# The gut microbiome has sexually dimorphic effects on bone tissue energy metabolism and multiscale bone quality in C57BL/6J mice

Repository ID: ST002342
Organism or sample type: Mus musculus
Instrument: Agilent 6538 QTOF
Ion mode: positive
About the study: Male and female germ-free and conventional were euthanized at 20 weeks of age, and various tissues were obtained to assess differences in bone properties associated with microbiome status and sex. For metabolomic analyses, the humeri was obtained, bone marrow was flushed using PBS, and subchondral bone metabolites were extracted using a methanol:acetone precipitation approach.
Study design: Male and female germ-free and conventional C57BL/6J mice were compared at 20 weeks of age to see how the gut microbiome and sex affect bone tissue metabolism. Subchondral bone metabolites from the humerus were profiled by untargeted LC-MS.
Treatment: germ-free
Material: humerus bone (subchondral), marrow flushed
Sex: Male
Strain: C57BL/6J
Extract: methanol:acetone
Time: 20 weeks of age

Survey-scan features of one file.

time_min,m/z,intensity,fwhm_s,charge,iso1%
15.20,1559.919,1.2e3,22,-,-
15.22,100.953,5.2e3,35,-,-
15.22,138.994,1.5e3,56,-,-
15.22,123.139,1.1e3,14,-,-
15.24,217.103,4.1e3,42,-,-
15.24,425.210,8.6e2,18,-,-
15.24,132.899,8.5e2,10,-,-
15.26,301.134,2.0e3,94,-,-
15.26,381.291,1.5e3,38,-,-
15.26,220.880,1.0e3,11,-,-
15.26,193.928,1.0e3,11,-,-
15.29,111.940,1.6e3,12,-,-
15.31,141.953,2.4e3,37,-,-
15.33,173.076,7.9e2,10,-,-
15.35,133.004,9.4e2,15,-,-
15.35,105.068,8.7e2,11,-,-
15.38,133.924,1.6e3,15,-,-
15.38,158.959,1.2e3,10,-,-
15.38,121.086,1.1e3,14,-,-
15.38,166.128,9.8e2,20,-,-
15.38,162.912,8.2e2,14,-,-
15.44,137.102,1.7e3,14,-,-
15.44,288.918,1.4e3,117,-,-
15.44,215.119,1.3e3,37,-,-
15.47,137.106,2.4e3,14,-,-
15.47,130.155,2.0e3,40,-,-
15.47,230.884,1.4e3,35,-,-
15.47,176.926,1.0e3,10,-,-
15.47,289.119,9.3e2,16,-,-
15.47,256.902,8.6e2,7,-,-
15.49,126.961,1.6e3,5,-,-
15.49,193.991,9.6e2,11,-,-
15.51,120.964,2.7e3,27,-,-
15.51,105.940,1.5e3,23,-,-
15.51,132.899,1.2e3,8,-,-
15.51,173.076,1.0e3,15,-,-
15.54,108.961,2.4e3,15,-,-
15.54,238.868,1.1e3,14,-,-
15.54,300.910,9.8e2,19,-,-
15.54,128.960,7.9e2,14,-,-
15.56,240.953,1.6e3,22,-,-
15.56,301.140,1.4e3,11,-,-
15.56,324.886,9.0e2,7,-,-
15.58,114.955,1.9e3,15,-,-
15.58,218.915,1.3e3,30,-,-
15.58,114.088,1.2e3,15,-,-
15.60,108.080,2.0e3,14,-,-
15.60,161.977,1.6e3,42,-,-
15.60,198.909,1.5e3,123,-,-
15.63,148.110,1.7e3,37,-,-
15.63,158.963,1.4e3,20,-,-
15.63,149.021,9.4e2,16,-,-
15.67,217.097,4.3e3,33,-,-
15.67,133.924,1.3e3,38,-,-
15.69,102.123,1.1e3,25,-,-
15.72,212.140,1.7e3,44,-,-
15.72,267.113,1.6e3,10,-,-
15.72,240.953,1.3e3,8,-,-
15.72,148.906,1.3e3,12,-,-
15.72,110.970,9.6e2,10,-,-
15.72,175.915,9.6e2,42,-,-
15.74,123.962,3.0e3,154,-,-
15.74,285.271,2.1e3,20,-,-
15.74,141.957,2.0e3,14,-,-
15.74,102.937,9.2e2,11,-,-
15.76,285.276,2.5e3,76,-,-
15.76,137.106,2.2e3,15,-,-
15.76,193.991,1.0e3,5,-,-
15.79,137.958,2.3e3,12,-,-
15.79,184.883,1.9e3,53,-,-
15.79,138.994,1.5e3,18,-,-
15.79,120.078,1.4e3,14,-,-
15.79,250.174,1.1e3,16,-,-
15.81,123.135,1.2e3,57,-,-
15.81,124.148,1.1e3,8,-,-
15.83,120.968,2.8e3,14,-,-
15.83,108.077,2.7e3,33,-,-
15.83,134.093,1.5e3,56,-,-
15.83,116.992,1.1e3,12,-,-
15.83,113.939,8.8e2,12,-,-
15.85,111.943,1.4e3,11,-,-
15.85,289.155,8.1e2,7,-,-
15.88,174.143,2.0e3,68,-,-
15.90,239.234,1.1e3,31,-,-
15.92,138.101,5.7e3,38,-,-
15.92,128.948,2.1e3,16,-,-
15.92,305.148,1.8e3,35,-,-
15.92,347.125,8.8e2,11,-,-
15.94,134.940,1.2e3,14,-,-
15.97,158.976,1.6e3,14,-,-
15.97,267.113,1.1e3,12,-,-
15.97,420.832,9.1e2,7,-,-
15.97,193.972,8.3e2,8,-,-
15.99,102.127,1.5e3,19,-,-
16.01,168.951,1.8e3,23,-,-
16.01,161.977,1.8e3,18,-,-
16.01,158.972,1.7e3,61,-,-
16.01,193.991,1.1e3,5,-,-
16.01,100.074,1.1e3,22,-,-
16.04,305.154,1.6e3,91,-,-
16.06,215.119,1.7e3,40,-,-
16.06,130.155,1.6e3,22,-,-
16.08,105.940,1.7e3,42,-,-
16.08,142.945,1.4e3,16,-,-
16.08,204.884,1.3e3,11,-,-
16.10,136.996,3.3e3,12,-,-
16.10,111.940,1.4e3,11,-,-
16.13,353.263,2.2e3,80,-,-
16.13,126.997,1.4e3,68,-,-
16.13,124.152,1.1e3,41,-,-
16.13,200.901,6.8e2,10,-,-
16.17,120.968,2.4e3,7,-,-
16.17,126.062,9.5e2,7,-,-
16.19,178.024,8.8e2,15,-,-
16.22,110.941,2.1e3,67,-,-
16.22,114.955,1.9e3,34,-,-
16.22,158.959,1.7e3,27,-,-
16.22,148.110,1.3e3,22,-,-
16.22,381.291,1.1e3,49,-,-
16.22,297.158,1.1e3,33,-,-
16.24,425.210,1.1e3,37,-,-
16.24,164.992,1.0e3,15,-,-
16.24,193.991,9.6e2,19,-,-
16.26,137.106,2.3e3,11,-,-
16.26,282.897,9.7e2,22,-,-
16.28,294.896,1.8e3,264,-,-
16.28,109.099,9.5e2,15,-,-
16.31,137.000,2.7e3,18,-,-
16.31,220.932,2.4e3,42,-,-
16.31,158.946,1.2e3,15,-,-
16.31,256.902,1.1e3,20,-,-
16.31,420.839,1.1e3,16,-,-
16.31,116.102,1.1e3,12,-,-
16.31,149.021,8.4e2,10,-,-
16.38,134.093,1.3e3,29,-,-
16.38,295.188,1.0e3,11,-,-
16.40,132.899,1.5e3,29,-,-
16.44,269.129,9.9e2,7,-,-
16.44,133.004,9.6e2,10,-,-
16.47,114.951,2.0e3,14,-,-
16.47,160.176,1.5e3,44,-,-
16.47,270.912,1.3e3,18,-,-
16.47,305.148,1.3e3,40,-,-
16.47,126.062,1.1e3,7,-,-
16.49,126.124,2.3e3,11,-,-
16.49,111.940,1.6e3,10,-,-
16.49,126.961,1.6e3,10,-,-
16.49,212.140,1.2e3,23,-,-
16.49,1521.947,8.7e2,12,-,-
16.51,267.113,1.3e3,44,-,-
16.51,120.949,1.2e3,16,-,-
16.51,134.891,1.2e3,20,-,-
16.53,142.945,1.5e3,25,-,-
16.53,130.982,1.5e3,23,-,-
16.56,138.101,4.5e3,16,-,-
16.56,108.077,2.0e3,84,-,-
16.56,226.901,2.0e3,89,-,-
16.58,295.188,1.3e3,16,-,-
16.60,137.000,2.8e3,18,-,-
16.60,161.977,1.8e3,40,-,-
16.63,100.928,2.7e3,54,-,-
16.65,198.909,1.7e3,42,-,-
16.65,195.909,1.7e3,26,-,-
16.67,217.103,4.0e3,54,-,-
16.69,141.957,3.1e3,7,-,-
16.69,114.914,1.4e3,11,-,-
16.69,270.912,1.3e3,5,-,-
16.72,120.968,4.3e3,29,-,-
16.72,240.958,1.8e3,20,-,-
16.72,111.940,1.7e3,7,-,-
16.72,215.119,1.0e3,5,-,-
16.74,164.925,1.2e3,23,-,-
16.74,134.988,1.1e3,14,-,-
16.74,114.088,9.9e2,16,-,-
16.76,112.987,8.4e2,11,-,-
16.78,168.933,3.4e3,50,-,-
16.78,168.946,2.1e3,20,-,-
16.81,130.982,1.5e3,12,-,-
16.81,245.095,1.3e3,12,-,-
16.81,175.915,1.3e3,45,-,-
16.81,105.008,1.1e3,14,-,-
16.81,109.099,1.0e3,11,-,-
16.83,118.907,2.2e3,31,-,-
16.85,193.972,1.2e3,31,-,-
16.88,245.106,9.8e2,14,-,-
16.88,282.902,9.2e2,14,-,-
16.90,285.271,2.3e3,12,-,-
16.90,116.992,1.7e3,44,-,-
16.90,259.108,1.0e3,14,-,-
16.92,120.964,4.1e3,41,-,-
16.92,105.940,2.1e3,30,-,-
16.92,218.915,1.1e3,20,-,-
16.92,193.923,1.1e3,16,-,-
16.94,297.164,1.2e3,19,-,-
16.97,110.956,1.4e3,10,-,-
16.97,126.062,1.1e3,18,-,-
16.99,128.069,9.5e2,15,-,-
17.01,217.097,4.3e3,26,-,-
17.01,111.943,2.0e3,15,-,-
17.03,138.101,5.4e3,25,-,-
